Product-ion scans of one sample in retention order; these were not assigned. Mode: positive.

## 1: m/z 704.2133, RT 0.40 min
366.108 58
365.105 999
362.096 329
353.091 48
325.113 56
163.060 139
145.050 45

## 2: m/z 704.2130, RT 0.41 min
366.109 65
365.105 999
362.096 322
353.091 64
325.113 47
163.060 153
145.050 56

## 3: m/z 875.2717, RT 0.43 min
533.656 44
533.155 123
363.099 81
362.096 999
353.089 46

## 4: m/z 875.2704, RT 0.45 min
533.656 43
533.154 122
363.100 61
362.097 999
353.091 63

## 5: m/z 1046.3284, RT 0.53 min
534.161 54
533.659 150
533.155 449
365.103 141
364.095 44
363.099 97
362.096 999
343.122 53
325.115 44

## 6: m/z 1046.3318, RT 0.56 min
533.656 150
533.154 339
365.104 193
363.098 87
362.097 999
325.112 60
163.060 60

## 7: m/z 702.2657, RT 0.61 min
365.105 236
363.101 62
362.096 999
353.092 185
343.124 40
325.112 109
281.069 65
272.064 62
163.061 317
145.050 161

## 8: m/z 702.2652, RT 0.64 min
365.104 468
363.107 42
362.098 999
354.097 43
353.096 57
344.090 49
325.115 265
272.066 129
263.054 57
163.061 587
145.049 174

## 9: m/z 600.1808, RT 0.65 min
600.177 73
587.277 66
481.138 157
480.137 999
433.121 66
412.485 65
362.089 128
321.057 83
312.001 99
310.022 100
294.090 213
279.030 78
276.075 239
262.031 65
261.030 137
258.062 80
251.017 71
169.050 64

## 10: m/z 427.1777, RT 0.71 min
427.180 999
409.161 109
384.139 84
335.048 52
333.991 56
286.929 71
284.124 71
279.038 311
265.122 52
261.026 196
255.030 54
245.110 56
219.970 75
191.039 58
182.043 86
181.038 64
152.984 91
143.003 71

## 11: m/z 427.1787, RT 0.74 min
427.178 999
383.187 49
365.120 29
325.108 28
284.120 37
279.036 160
261.026 156
248.041 29
240.928 27
219.945 25
213.006 40
200.045 29
182.040 77
170.997 25
153.035 28
147.026 29
102.018 29
98.975 48

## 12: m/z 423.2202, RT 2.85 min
423.219 999
374.976 72
348.025 53
336.947 59
332.992 54
323.921 55
313.964 70
278.121 52
275.149 58
211.155 58
201.054 52
188.982 57
185.995 55
170.135 55
149.014 83
144.062 69
136.074 58
116.069 55

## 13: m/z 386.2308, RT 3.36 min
356.237 239
314.203 86
313.198 391
312.219 240
296.174 215
285.201 245
253.170 72
250.967 68
214.129 999
211.162 90
198.108 73
197.102 939
186.140 69
157.111 78
155.080 168
138.067 88
112.087 80
108.073 77

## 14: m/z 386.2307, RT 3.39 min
356.244 216
314.904 70
314.195 73
313.196 190
312.211 179
296.173 154
285.203 562
279.186 78
215.133 140
214.129 905
209.031 71
197.103 999
189.044 87
185.128 85
181.930 73
172.107 75
138.069 107
132.102 157

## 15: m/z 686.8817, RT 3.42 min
615.366 189
572.831 359
572.331 630
448.229 384
413.729 218
379.172 316
365.208 358
308.185 195
282.180 348
252.109 268
230.114 999
211.142 449
205.117 340
202.117 202
195.077 393
183.147 533
120.085 181
119.080 388

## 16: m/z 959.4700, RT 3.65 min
919.327 41
888.227 53
858.902 44
858.643 48
765.297 42
430.232 45
287.174 129
286.176 999
211.144 154
197.127 81
183.149 293

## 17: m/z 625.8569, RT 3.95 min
624.035 283
623.032 999
622.028 447
558.011 42
541.006 148
540.004 56
477.995 45
455.982 53
415.967 43
394.980 44
393.965 59

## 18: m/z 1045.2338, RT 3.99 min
996.018 358
862.479 484
785.443 547
784.938 415
740.370 353
729.406 326
687.379 348
645.332 353
598.312 395
572.329 482
485.233 722
426.236 680
372.150 848
298.176 378
280.165 490
243.108 999
205.118 328
197.127 393

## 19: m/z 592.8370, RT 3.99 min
582.355 286
507.225 225
444.239 413
341.147 303
339.201 284
296.175 232
271.147 210
244.166 705
226.118 999
217.133 282
198.120 183
197.132 210
197.108 198
181.095 358
172.114 174
171.112 205
129.103 259
120.081 323

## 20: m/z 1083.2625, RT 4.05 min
1083.260 643
863.480 472
862.482 853
839.956 626
785.942 461
785.442 957
784.945 759
757.913 395
711.402 454
598.320 501
572.834 475
572.330 645
485.236 973
426.235 999
372.147 390
298.176 506
252.109 517
197.131 427

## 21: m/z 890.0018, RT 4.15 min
776.458 166
750.443 278
558.839 164
422.242 161
410.237 436
367.230 179
341.214 355
340.185 162
305.178 156
282.182 178
228.134 772
227.101 224
226.117 629
211.143 260
200.140 999
198.124 251
197.130 191
169.131 291

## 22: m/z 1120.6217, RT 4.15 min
1120.624 585
1109.101 733
896.494 711
895.992 687
862.471 999
824.484 534
785.443 771
784.939 960
740.368 494
729.399 535
711.405 758
666.358 508
598.322 671
581.289 508
426.233 675
372.150 653
227.174 515
199.179 705

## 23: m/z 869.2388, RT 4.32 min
862.476 418
814.467 354
729.405 445
691.349 399
448.228 499
340.262 405
298.176 481
282.177 479
280.166 756
252.109 418
230.116 504
227.175 999
205.119 603
199.178 914
197.127 375
183.149 557
169.133 659
136.075 492

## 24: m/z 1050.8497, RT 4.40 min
862.474 962
729.401 669
717.419 611
716.918 696
572.828 868
572.326 999
474.799 554
448.230 588
426.234 859
418.263 539
298.175 623
282.181 566
280.165 909
230.113 526
205.118 623
197.128 628
183.149 570
169.133 844

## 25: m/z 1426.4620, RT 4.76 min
1143.648 392
1059.626 212
922.487 403
862.469 221
785.442 200
717.888 220
717.387 388
716.878 341
625.380 208
624.363 205
533.302 219
487.233 999
436.257 441
388.166 512
323.169 228
260.104 217
226.118 808
198.122 264

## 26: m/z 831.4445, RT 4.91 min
578.309 222
473.240 231
453.241 225
340.191 237
340.164 257
324.226 320
268.169 212
245.131 336
244.167 225
244.130 392
233.130 229
227.107 213
226.120 999
217.134 220
211.143 570
198.122 343
183.149 352
120.081 229

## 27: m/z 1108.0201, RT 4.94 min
1016.573 79
781.435 105
780.420 152
555.310 159
452.287 117
436.255 450
346.180 142
345.176 999
327.167 142
323.176 75
229.152 76
227.117 96
226.118 814
211.146 136
204.082 88
198.124 169
183.148 155
110.072 91

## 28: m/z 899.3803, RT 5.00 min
624.364 185
598.305 250
511.285 233
507.220 196
436.256 187
354.173 198
327.169 160
323.170 393
245.129 153
226.155 188
226.117 999
217.133 178
211.142 412
198.123 288
186.075 147
183.149 524
159.092 141
110.071 197

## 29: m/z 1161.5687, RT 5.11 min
1144.658 158
1143.645 244
1059.629 174
946.530 173
824.517 150
624.369 188
611.868 172
598.294 188
470.238 190
436.251 489
354.175 189
323.172 312
309.152 236
228.133 159
226.153 245
226.118 999
211.142 434
183.149 412

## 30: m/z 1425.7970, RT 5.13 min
1059.617 169
697.367 306
640.380 238
624.365 306
598.300 165
511.290 290
470.248 163
440.242 239
437.256 183
436.255 550
388.158 159
339.203 160
327.175 208
323.172 345
226.120 999
211.143 308
198.123 239
183.147 305

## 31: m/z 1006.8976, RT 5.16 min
625.374 142
624.368 268
598.308 136
527.316 181
511.286 348
436.255 318
354.176 298
327.168 183
325.187 132
323.170 280
294.181 133
233.129 136
226.152 237
226.119 999
211.143 285
198.124 229
183.149 442
169.132 137

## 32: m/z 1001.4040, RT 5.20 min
624.364 247
511.292 273
453.245 178
436.254 320
381.212 195
354.179 305
339.199 166
327.167 166
323.171 279
309.155 188
268.130 237
227.120 168
226.157 241
226.119 999
211.146 480
198.124 223
183.147 511
169.135 222

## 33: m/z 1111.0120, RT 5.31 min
678.397 159
598.309 161
549.350 140
473.237 148
470.236 138
453.246 149
436.253 364
367.232 217
354.178 223
340.165 127
268.164 238
227.123 234
226.154 134
226.119 999
211.145 354
197.127 169
183.147 211
169.095 182

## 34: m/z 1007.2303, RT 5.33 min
624.364 200
578.303 153
487.239 165
436.249 271
408.272 150
354.176 192
327.170 180
323.172 220
282.175 168
261.121 167
233.125 236
226.119 999
217.134 178
211.142 163
183.147 218
181.096 171
115.087 207
110.073 156

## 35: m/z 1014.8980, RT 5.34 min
604.836 161
565.308 157
538.339 143
511.283 141
453.250 135
452.282 144
436.258 224
359.211 183
339.194 133
327.174 154
323.169 188
245.125 135
229.157 200
226.118 999
211.144 271
198.126 143
183.151 436
115.095 184

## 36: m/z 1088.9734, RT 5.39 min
834.505 147
697.373 150
480.313 144
436.257 225
367.236 169
327.168 194
323.167 220
322.176 217
282.176 142
268.162 181
227.104 155
226.116 999
211.145 366
198.126 160
197.132 172
183.149 332
169.133 147
110.072 187

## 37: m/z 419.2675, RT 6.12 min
283.142 110
266.135 140
265.132 999
248.126 46
247.121 557
229.111 137
211.098 187

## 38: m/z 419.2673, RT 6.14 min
283.146 74
266.135 104
265.132 999
248.124 40
247.122 636
229.108 122
211.100 135

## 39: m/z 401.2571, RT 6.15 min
331.944 43
283.143 91
266.137 95
265.132 999
249.164 89
247.123 489
229.110 224
228.114 45
212.102 46
211.104 91
167.027 42
133.019 41
84.961 50

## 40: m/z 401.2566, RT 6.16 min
385.282 60
309.178 115
283.143 152
266.996 69
266.137 248
265.131 999
249.158 170
248.125 76
247.119 625
229.108 133
213.026 54
211.982 70
211.101 166
195.128 68
179.062 60
175.088 60
99.001 71
95.082 67

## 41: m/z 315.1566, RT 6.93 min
311.168 122
309.143 70
294.168 96
293.161 559
291.124 120
277.182 44
276.154 133
275.153 999
271.096 85
269.088 57
257.141 283
255.106 48
253.088 49
251.075 50
239.133 152
149.064 47
108.087 46
105.037 57

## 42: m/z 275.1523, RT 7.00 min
275.153 999
259.116 20
258.147 42
257.141 346
257.105 20
251.114 20
239.129 177
233.109 24
221.102 25
207.058 19
206.084 21
203.971 22
193.078 19
185.024 21
141.019 25
136.086 22
134.060 19
93.071 20

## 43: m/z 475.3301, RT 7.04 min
457.323 94
311.171 83
295.174 54
294.167 67
293.164 456
276.156 139
275.153 999
258.143 49
257.140 250
239.135 99

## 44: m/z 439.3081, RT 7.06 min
419.107 41
399.790 48
339.223 43
316.176 53
311.172 74
307.150 44
294.179 48
293.163 365
276.155 178
275.154 999
258.148 57
257.141 255
239.131 152
235.010 41
181.029 42

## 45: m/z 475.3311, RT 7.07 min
311.182 84
307.157 56
293.162 537
276.157 99
275.153 999
257.142 183
239.130 146

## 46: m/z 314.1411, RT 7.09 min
294.171 186
293.162 436
291.127 98
278.185 87
276.165 123
275.215 99
275.152 999
272.110 95
271.192 73
257.144 196
243.118 85
239.131 268
183.010 84
167.016 77
149.058 206
125.100 82
116.993 84
109.096 74

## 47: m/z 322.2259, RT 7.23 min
304.186 117
303.181 999
301.160 59
286.174 130
285.173 192
267.162 252
229.036 56
223.048 204
185.032 76
171.062 52
169.097 57
169.031 53
167.024 345
149.011 136
148.980 57
112.987 63
109.104 51
100.993 52

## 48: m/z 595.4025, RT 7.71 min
336.192 198
335.188 999
318.182 157
317.178 659

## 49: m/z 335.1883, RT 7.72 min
335.189 999
333.149 124
318.184 255
317.181 636
275.072 99
191.006 146
185.012 123
184.985 117
177.019 109
174.990 319
171.030 123
169.016 142
157.015 137
156.979 122
153.995 96
149.012 129
142.984 100
140.985 285

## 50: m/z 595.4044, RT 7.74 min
353.198 48
337.198 44
336.193 163
335.190 999
318.181 147
317.178 812
301.200 43

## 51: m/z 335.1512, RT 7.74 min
333.156 275
331.139 149
318.180 376
317.179 999
255.076 123
238.041 118
229.068 235
215.023 136
211.034 141
191.002 122
170.996 119
168.992 272
167.002 184
158.992 174
156.979 161
155.004 163
149.062 196
140.987 227

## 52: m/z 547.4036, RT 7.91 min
330.203 182
329.199 867
312.194 180
311.189 999
294.186 56
293.180 301

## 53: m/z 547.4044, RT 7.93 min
508.362 54
485.262 73
421.297 65
367.191 67
350.246 89
330.204 83
329.202 999
317.815 57
312.193 176
311.187 809
294.953 63
293.178 263
247.105 57
229.038 70
221.073 68
207.012 53
189.006 63
187.094 62

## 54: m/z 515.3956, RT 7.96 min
406.249 129
405.253 394
387.241 471
350.760 243
350.258 999
332.223 196
331.214 802
314.222 132
313.206 472
295.195 258
240.147 116
239.240 139
231.142 335
223.049 716
185.033 111
167.020 170
149.011 153
112.028 290

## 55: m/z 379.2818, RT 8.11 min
379.285 999
357.232 87
337.210 86
336.174 81
320.206 80
298.121 52
253.082 57
224.041 51
219.022 57
203.008 50
191.000 129
185.011 148
178.982 58
174.988 60
148.989 67
132.993 61
102.969 50
96.094 71

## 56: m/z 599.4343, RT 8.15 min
355.218 205
339.207 42
338.208 131
337.205 999
320.197 51
319.192 266

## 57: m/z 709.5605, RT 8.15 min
380.288 150
379.283 999
354.273 79
353.267 339
339.164 51
338.167 69
337.173 120
325.212 53

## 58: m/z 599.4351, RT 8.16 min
355.219 173
338.209 230
337.206 999
320.198 67
319.196 220

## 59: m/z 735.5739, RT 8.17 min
380.286 142
379.283 999
184.072 362

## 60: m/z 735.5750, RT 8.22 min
381.287 54
380.287 171
379.279 758
184.073 999

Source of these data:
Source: Homo sapiens
Instrument: maXis
Extract: methanol-water (4:1)
Material: breast milk
Clinical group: healthy
Method: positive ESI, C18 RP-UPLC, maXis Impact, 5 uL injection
